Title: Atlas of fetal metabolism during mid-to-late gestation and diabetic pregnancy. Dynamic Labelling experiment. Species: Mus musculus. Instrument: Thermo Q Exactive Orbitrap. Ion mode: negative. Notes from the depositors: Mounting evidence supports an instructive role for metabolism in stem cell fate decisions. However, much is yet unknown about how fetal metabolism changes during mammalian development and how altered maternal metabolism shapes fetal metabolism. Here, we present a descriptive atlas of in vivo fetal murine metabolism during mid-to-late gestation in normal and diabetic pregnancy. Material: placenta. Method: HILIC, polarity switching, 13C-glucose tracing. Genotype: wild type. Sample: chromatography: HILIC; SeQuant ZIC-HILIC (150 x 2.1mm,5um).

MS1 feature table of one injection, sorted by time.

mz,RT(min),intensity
195.0851,13.55,6.2e5
178.0584,13.55,4.0e5
235.0778,13.55,2.6e5
301.0497,13.55,2.2e5
369.1966,13.55,1.8e5
94.9792,13.77,2.1e6
94.9916,14.10,5.0e5
94.9916,14.49,5.7e5
187.1188,14.55,7.1e5
94.9916,14.71,6.2e5
94.9916,14.99,6.8e5
106.0397,15.83,4.3e5
94.9916,16.16,9.5e5
94.9916,16.55,1.0e6
94.9916,17.27,1.2e6
94.9916,18.20,1.4e6
94.9916,18.42,1.4e6
94.9793,18.75,1.9e6
254.9182,19.41,2.5e5
314.8850,19.46,1.7e5
94.9916,19.62,1.6e6
94.9793,19.68,1.8e6
328.9240,19.95,3.1e5
250.9468,20.07,3.2e5
94.9793,20.18,1.9e6
154.9584,20.18,5.0e5
172.9690,20.18,2.9e5
94.9916,20.56,1.7e6
94.9793,21.04,1.8e6
94.9916,21.04,1.7e6
120.9709,21.32,3.6e5
94.9793,22.20,1.8e6
94.9916,22.41,1.7e6
94.9793,22.47,1.9e6
400.8665,22.90,1.1e6
109.0393,22.90,1.1e6
83.0237,22.90,7.7e5
440.8589,22.90,4.1e5
148.0502,22.90,3.3e5
347.8845,22.90,3.1e5
98.0233,22.90,3.1e5
134.0346,22.90,3.0e5
122.0345,22.90,2.9e5
612.7943,22.90,2.9e5
367.8807,22.90,2.9e5
136.0502,22.90,2.7e5
91.0288,22.90,2.5e5
506.8302,22.90,2.4e5
107.0237,22.90,2.0e5
125.0342,22.90,2.0e5
86.0233,22.90,2.0e5
824.7230,22.90,1.8e5
137.0342,22.90,1.7e5
111.0186,22.90,1.7e5
106.0397,22.95,1.8e6
170.9955,22.95,4.1e5
132.0553,22.95,3.7e5
107.0349,22.95,2.7e5
297.1520,22.95,2.6e5
105.0444,22.95,2.5e5
120.0553,22.95,2.0e5
130.0396,22.95,1.9e5
94.9792,23.01,1.4e7
283.2634,23.01,1.1e7
255.2321,23.01,5.1e6
76.9686,23.01,2.9e6
325.1833,23.01,2.6e6
311.1678,23.01,1.7e6
235.1204,23.01,1.4e6
172.9566,23.01,8.6e5
95.9787,23.01,7.0e5
154.9584,23.01,6.4e5
154.9459,23.01,6.2e5
339.1987,23.01,5.2e5
96.9760,23.01,5.2e5
172.9690,23.01,3.9e5
281.2478,23.01,3.8e5
250.9468,23.01,3.7e5
136.9415,23.01,3.0e5
254.9182,23.01,2.5e5
134.9716,23.01,2.3e5
148.9512,23.01,1.9e5
269.2478,23.01,1.9e5
135.9437,23.06,2.1e6
292.1911,23.06,2.0e5
170.1172,23.06,1.9e5
221.1536,23.06,1.9e5
226.1801,23.06,1.8e5
220.1457,23.06,1.7e5
94.9792,23.12,6.2e6
336.3261,23.12,3.8e5
235.1804,23.12,1.8e5
205.1586,23.17,4.5e5
163.1114,23.23,2.0e5
